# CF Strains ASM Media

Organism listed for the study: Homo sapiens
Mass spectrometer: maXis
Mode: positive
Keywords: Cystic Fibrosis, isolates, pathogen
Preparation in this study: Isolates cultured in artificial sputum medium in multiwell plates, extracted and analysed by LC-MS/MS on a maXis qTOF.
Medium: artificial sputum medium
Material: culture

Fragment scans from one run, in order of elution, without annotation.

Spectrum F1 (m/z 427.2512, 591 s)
strong (>30%): 164.984 179.003 180.001 194.996 197.010 198.992 213.004 214.986 229.000 265.074 427.256
medium (5-30%): 79.053 81.070 160.127 180.982 181.982 182.994 195.996 196.972 198.009 210.992 214.006 215.987 217.002 230.978 231.021 232.998 245.046 247.007 247.064 261.080 263.062 266.077 279.051 281.071 297.061

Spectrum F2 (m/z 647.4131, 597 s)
strong (>30%): 264.269 647.415
medium (5-30%): 107.088 117.095 123.119 133.100 147.119 151.117 207.164 217.118 233.080 235.135 252.269 253.145 263.129 265.274 281.140 282.284 299.149 364.058 391.163 392.276 436.260 437.145 475.275 476.278 486.354 538.333 567.397 586.408 587.387 589.394 628.602 630.624 645.450 645.494

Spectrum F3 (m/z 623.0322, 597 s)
strong (>30%): 264.267 278.137 540.007 623.035
medium (5-30%): 211.088 212.071 231.135 235.127 235.245 252.267 265.273 282.281 286.178 289.945 291.942 292.156 295.172 296.138 338.160 354.192 393.976 415.969 449.260 455.989 475.994 494.000 495.990 510.297 510.334 511.312 541.001 558.017 558.074 559.023 619.381 620.438

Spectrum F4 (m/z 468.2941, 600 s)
strong (>30%): 440.296 441.304
medium (5-30%): 73.029 123.119 125.096 135.121 138.039 144.080 164.055 165.057 181.094 187.106 192.055 204.185 210.217 217.147 219.073 232.128 244.112 269.218 286.133 288.205 295.318 314.208 314.299 315.214 337.142 343.320 406.370 425.268 426.277 442.311 443.289 451.298 458.684 466.298

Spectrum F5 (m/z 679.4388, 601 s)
strong (>30%): 679.439
medium (5-30%): 100.073 156.134 157.141 179.027 186.123 192.082 193.088 200.121 208.956 215.148 219.102 221.081 237.081 239.090 242.283 257.102 337.160 338.347 353.205 354.206 413.364 422.299 465.334 477.324 507.291 541.478 577.454 608.400 619.413 623.369 637.478 675.456 676.450 677.418 677.563

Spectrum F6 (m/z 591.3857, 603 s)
strong (>30%): 211.061 479.261 591.380
medium (5-30%): 111.081 137.094 149.065 150.070 165.055 193.049 213.078 221.119 223.083 229.070 237.143 264.158 264.264 265.072 288.194 305.177 307.114 308.152 310.312 313.383 327.333 350.156 367.140 378.235 379.240 389.239 419.244 531.364 588.440 588.553 589.389 589.446 589.486

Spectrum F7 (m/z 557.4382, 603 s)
strong (>30%): 557.436
medium (5-30%): 144.137 153.134 325.333 555.441
weak (<5%): 98.987 123.094 133.086 137.129 145.103 159.108 167.086 203.087 206.038 214.146 223.054 250.256 255.141 262.142 266.109 276.118 276.174 279.248 300.188 303.171 357.195 388.208 388.259 391.674 406.029 431.230 454.398 461.327 508.712 515.355 539.518

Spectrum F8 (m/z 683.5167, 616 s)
strong (>30%): 308.147
medium (5-30%): 101.070 115.052 138.139 214.124 216.136 228.097 242.125 244.133 251.088 255.160 260.125 262.144 278.141 280.155 288.122 290.138 291.140 306.134 309.150 326.160 364.211 365.212 382.219 403.178 440.226 514.309 514.350 516.325 519.360 574.326 575.332 576.345 627.439 628.456 681.497

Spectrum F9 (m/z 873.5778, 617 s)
strong (>30%): 791.584 813.556 873.580
medium (5-30%): 69.907 99.044 253.141 258.150 273.202 282.015 288.191 299.063 303.985 338.142 355.065 356.083 368.162 377.164 380.313 445.271 483.368 521.311 602.328 635.253 670.463 679.460 681.503 689.647 690.641 702.513 710.656 718.483 726.476 758.527 814.555 855.758 870.582

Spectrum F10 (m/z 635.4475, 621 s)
strong (>30%): 633.435 635.444
medium (5-30%): 108.091 211.212 214.161 260.175 263.176 264.271 266.249 280.255 282.281 294.362 304.190 304.228 308.291 311.251 311.297 352.302 365.197 370.278 391.176 399.340 404.245 409.169 411.200 469.316 497.264 521.304 523.328 523.642 524.330 527.343 559.327 589.426 632.196 632.510

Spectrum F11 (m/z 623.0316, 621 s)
strong (>30%): 264.269 540.003
medium (5-30%): 45.990 70.073 107.049 109.103 230.806 231.099 244.920 246.921 252.268 257.978 264.897 265.239 265.273 282.278 301.205 302.307 327.323 331.956 392.237 395.954 399.125 415.967 455.194 467.182 477.989 511.891 558.011 560.392 567.323 619.359 619.443 619.579 620.450 623.033

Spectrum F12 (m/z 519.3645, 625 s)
strong (>30%): 307.105 519.367
medium (5-30%): 119.087 120.081 151.144 153.059 153.127 185.143 191.026 207.173 210.107 246.809 251.048 252.050 260.155 268.078 283.287 295.113 308.109 309.114 325.319 347.243 364.168 365.183 389.651 405.293 407.244 408.248 408.284 455.094 475.295 500.470 503.505 516.356 517.350 517.416

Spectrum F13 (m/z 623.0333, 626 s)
strong (>30%): 252.272 264.268 265.266 605.609 620.364 623.033
medium (5-30%): 84.041 99.088 192.140 233.171 277.186 280.133 282.283 286.315 288.934 293.299 307.277 338.238 351.344 359.197 359.250 394.955 435.979 464.351 465.333 477.987 540.009 541.018 545.942 606.612 607.492 619.352 620.439 620.594 621.432 621.441

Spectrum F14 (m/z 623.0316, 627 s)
strong (>30%): 264.267 265.271 540.001 541.011 623.029
medium (5-30%): 77.034 170.122 186.145 211.135 252.265 253.069 253.273 268.293 268.326 269.310 282.279 282.323 287.180 292.196 309.196 343.172 369.258 370.286 370.945 380.306 393.984 400.123 424.418 447.304 477.007 511.261 558.031 564.107 581.382 619.379 621.374

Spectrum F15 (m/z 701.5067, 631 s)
strong (>30%): 184.074 701.507
medium (5-30%): 97.064 101.100 125.001 157.120 158.125 159.138 164.111 185.075 200.120 215.167 244.851 246.156 259.145 260.164 261.170 286.180 287.173 292.214 323.152 338.128 371.234 420.826 459.318 476.245 487.316 489.405 531.487 559.526 563.499 589.380 605.545 614.587 698.424 698.951

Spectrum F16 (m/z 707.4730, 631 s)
strong (>30%): 184.072 707.472
medium (5-30%): 87.045 153.827 157.128 161.082 166.098 185.079 219.105 260.165 268.257 290.165 297.097 307.127 313.201 331.237 336.142 368.201 369.235 414.772 421.267 439.401 445.268 468.473 512.359 534.340 567.408 597.285 624.481 643.633 646.472 647.467 669.466 703.540 704.584 705.505

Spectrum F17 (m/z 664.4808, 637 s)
strong (>30%): 264.268 664.475
medium (5-30%): 109.100 120.969 149.105 199.192 228.088 233.171 242.292 252.275 261.171 265.275 282.266 282.293 291.294 307.354 332.302 334.204 353.180 381.174 396.359 429.059 440.232 492.327 495.266 508.361 523.474 533.029 551.330 552.360 553.345 579.408 616.452 661.421 661.462 661.637

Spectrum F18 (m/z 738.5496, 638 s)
strong (>30%): 738.550
medium (5-30%): 164.008 184.073 186.079 260.165 272.195 569.325 577.515 597.483 735.458 736.450 736.477
weak (<5%): 157.123 164.104 185.084 200.121 240.091 262.977 270.908 289.195 295.166 300.265 301.210 313.275 368.362 428.285 482.259 550.354 563.386 576.525 591.379 617.519 618.529 640.503 698.463 734.609

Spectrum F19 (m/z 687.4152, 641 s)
strong (>30%): 549.489 687.415
medium (5-30%): 60.008 101.062 153.121 155.010 157.119 182.084 212.187 214.999 221.229 264.271 265.269 274.018 300.296 320.209 343.206 347.285 351.333 354.223 382.255 391.273 396.216 399.884 407.349 411.325 453.344 519.385 550.504 624.488 669.416 683.250 684.453 685.438 685.561 685.636

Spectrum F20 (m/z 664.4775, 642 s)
strong (>30%): 264.269 552.353 662.492 664.476
medium (5-30%): 59.891 107.087 151.114 158.094 214.120 227.853 234.110 265.272 276.154 279.082 288.200 297.152 324.144 380.211 381.224 440.225 492.331 496.305 510.327 523.490 534.345 535.384 550.372 551.310 551.377 553.355 555.387 607.385 622.244 645.561 661.462 661.668

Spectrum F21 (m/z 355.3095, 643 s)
strong (>30%): 355.311
medium (5-30%): 97.062 109.110 120.873 130.162 145.072 158.082 159.106 171.091 172.098 174.057 175.068 185.075 209.045 217.135 226.086 226.933 236.134 237.088 248.987 262.909 270.207 283.218 284.290 297.117 311.213 326.281
weak (<5%): 186.862 353.366

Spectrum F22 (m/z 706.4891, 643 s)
strong (>30%): 184.073
medium (5-30%): 81.077 149.105 184.038 185.084 186.083 206.144 226.068 239.124 243.187 244.842 256.225 260.163 261.169 272.106 281.145 288.201 308.302 340.355 378.293 417.302 475.252 481.787 562.507 565.540 575.413 591.484 605.557 606.536 623.445 686.426 691.399 703.499 703.578 704.413 704.519

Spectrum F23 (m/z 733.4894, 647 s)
strong (>30%): 108.083 157.121 177.117 184.074 562.369 591.530 617.514 731.033 731.570 731.598 733.490
medium (5-30%): 99.084 117.090 147.117 185.076 216.179 229.146 235.164 253.070 256.161 273.180 284.163 289.140 299.119 361.250 390.232 395.263 578.389 615.497 616.507 672.592 678.679 730.023 730.569 731.408 731.516

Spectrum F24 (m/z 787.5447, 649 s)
strong (>30%): 184.074 787.545
medium (5-30%): 121.109 146.983 157.116 163.074 167.979 175.136 184.124 186.107 203.127 214.152 235.160 239.164 242.023 261.058 278.163 323.160 405.388 481.311 502.900 525.336 527.320 615.500 617.497 622.383 651.473 654.943 675.634 690.629 705.520 706.542 727.481 727.530 758.026 785.664

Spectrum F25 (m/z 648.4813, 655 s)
strong (>30%): 190.122 264.267 286.142 350.163 378.225 406.221 490.357 648.475
medium (5-30%): 110.107 191.129 205.186 214.859 229.119 230.124 245.117 252.269 258.155 262.256 276.162 280.266 282.272 283.283 293.203 304.152 305.154 322.167 323.172 360.224 361.215 379.236 462.348 518.340 629.604 630.492 645.101 646.467

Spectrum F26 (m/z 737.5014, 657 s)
strong (>30%): 734.516 735.498 737.500
medium (5-30%): 87.047 140.146 147.078 164.009 184.072 184.108 193.075 226.239 237.078 239.093 269.115 284.270 287.008 320.148 455.653 492.342 511.265 553.394 588.577 592.540 597.480 599.490 609.462 623.378 661.440 673.470 675.482 677.382 733.422 733.487 734.439 734.565 734.740

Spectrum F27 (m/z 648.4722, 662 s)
strong (>30%): 211.060 229.070 264.269 265.272 282.276 304.157 535.324
medium (5-30%): 53.084 149.059 190.123 193.050 211.209 245.114 252.268 280.267 281.136 286.144 305.161 322.166 323.169 350.159 378.228 380.236 406.227 416.277 423.141 463.297 475.299 490.354 536.321 587.428 588.435 588.532 599.741 644.198 646.619

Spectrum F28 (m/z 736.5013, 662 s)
strong (>30%): 184.072 237.075 239.090 240.094 526.277 597.482 696.461 732.433 733.443 734.496 736.503
medium (5-30%): 133.061 164.009 185.074 219.067 221.085 223.098 243.298 257.096 279.074 353.161 426.435 562.354 592.539 598.481 598.556 599.494 635.524 668.607 673.466 676.377 676.456 677.513 699.411 732.557 734.573

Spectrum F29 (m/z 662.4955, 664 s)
strong (>30%): 662.496
medium (5-30%): 87.043 96.089 175.128 196.142 239.266 247.199 252.265 261.142 264.267 265.248 265.271 288.225 291.203 308.186 337.167 342.297 377.227 391.388 420.318 421.300 438.235 448.314 449.371 483.098 523.461 550.375 551.342 601.512 607.378 618.601 659.449 659.498 660.449 660.640 660.813

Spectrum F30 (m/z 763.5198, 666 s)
strong (>30%): 184.076
medium (5-30%): 101.074 120.971 136.972 157.120 158.119 164.005 185.070 215.162 216.170 229.140 275.191 308.132 319.246 353.226 360.144 371.236 381.141 413.276 431.273 494.251 539.257 548.319 573.362 606.465 621.357 643.529 644.540 645.547 646.553 650.465 701.662 708.455 760.579 761.526 763.530

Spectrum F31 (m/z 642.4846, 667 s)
strong (>30%): 213.077
medium (5-30%): 62.938 95.086 97.105 121.063 139.073 149.066 167.070 167.102 167.120 169.085 176.114 181.049 185.078 193.052 195.064 202.069 211.061 219.936 235.060 243.944 247.249 282.276 283.264 309.144 341.194 416.250 511.245 522.557 529.765 530.347 587.484 640.403 640.528 640.907 640.969

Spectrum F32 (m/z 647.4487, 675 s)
strong (>30%): 264.269 647.448
medium (5-30%): 121.067 155.052 167.068 177.152 195.062 211.061 212.069 213.078 252.271 262.254 267.158 280.267 282.281 295.096 305.174 363.177 448.309 474.296 475.302 476.303 535.323 535.373 537.334 587.427 588.515 589.448 594.554 630.646
weak (<5%): 129.022 185.046 254.101 349.265 602.451 613.691

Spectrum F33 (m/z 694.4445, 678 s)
strong (>30%): 691.448 694.441
medium (5-30%): 100.998 157.121 197.956 203.131 227.146 229.145 239.236 242.840 260.168 266.158 273.199 298.143 300.158 302.173 302.981 309.287 325.118 371.741 393.309 399.326 434.229 435.112 437.287 539.564 549.500 565.311 566.394 577.509 626.481 631.821 640.414 677.449 691.507 692.461

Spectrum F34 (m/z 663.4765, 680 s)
strong (>30%): 659.497 660.506 661.463 663.477
medium (5-30%): 111.083 177.131 197.087 200.124 203.124 207.067 225.074 246.035 264.269 264.300 275.788 279.202 283.269 285.004 297.206 311.290 313.310 315.146 383.138 399.296 437.229 523.470 523.506 547.378 549.333 550.340 551.380 603.465 622.056 659.571 661.594 661.639

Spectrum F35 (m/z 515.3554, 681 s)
strong (>30%): 515.353
medium (5-30%): 178.015 218.153 228.051 240.945 250.961 256.276 257.263 258.141 283.260 300.799 307.232 318.784 324.287 327.208 365.053 368.353 379.315 415.278 426.797 427.285 440.314 449.303 467.376 469.307 469.368 470.299 470.954 475.434 492.815 496.369 496.422 512.526 513.323 513.422 513.526

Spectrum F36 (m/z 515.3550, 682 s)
strong (>30%): 515.354
medium (5-30%): 134.021 135.114 176.856 181.113 187.041 202.202 228.878 228.944 251.175 270.250 300.285 317.086 345.042 361.201 381.789 408.774 445.293 457.268 459.311 466.698 467.424 469.295 472.336 473.261 485.202 497.380 498.369 500.395 509.390 512.428 513.423 513.459 513.525 513.603

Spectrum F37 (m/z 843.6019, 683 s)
strong (>30%): 843.604
medium (5-30%): 87.047 139.082 174.128 184.071 197.121 200.116 201.135 203.127 215.163 227.143 229.140 233.184 276.157 277.153 299.064 346.162 353.109 356.130 374.248 398.280 417.249 431.202 435.182 497.450 509.377 653.459 673.456 674.472 694.455 715.690 730.453 783.581 787.533 823.511 841.469

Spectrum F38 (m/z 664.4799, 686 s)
strong (>30%): 179.066 225.073 264.269 551.349 661.466 662.458 664.484
medium (5-30%): 97.105 145.091 153.090 156.138 162.065 163.079 169.950 183.063 203.132 207.058 209.078 226.076 227.093 243.088 282.285 283.271 291.219 293.053 330.155 346.294 349.200 371.181 420.315 549.337 591.381 594.561 603.456 604.473 662.631

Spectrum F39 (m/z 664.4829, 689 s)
strong (>30%): 661.465 664.483
medium (5-30%): 123.119 158.127 189.050 201.152 203.127 209.080 225.078 226.080 229.983 252.266 264.274 265.299 282.274 288.201 290.165 297.203 311.285 315.220 331.052 341.224 355.256 491.324 495.266 520.350 550.394 551.351 551.996 601.443 607.393 629.390 644.819 661.656 662.472 662.581

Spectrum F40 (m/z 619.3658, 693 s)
strong (>30%): 619.360
medium (5-30%): 121.004 151.151 167.109 173.084 195.058 197.124 204.979 226.951 243.854 252.273 254.113 262.246 264.266 265.267 283.262 311.003 332.221 351.956 354.223 362.361 393.991 394.951 413.983 416.973 477.981 497.282 512.598 540.008 541.085 542.561 565.283 583.400 599.581 617.398 617.562
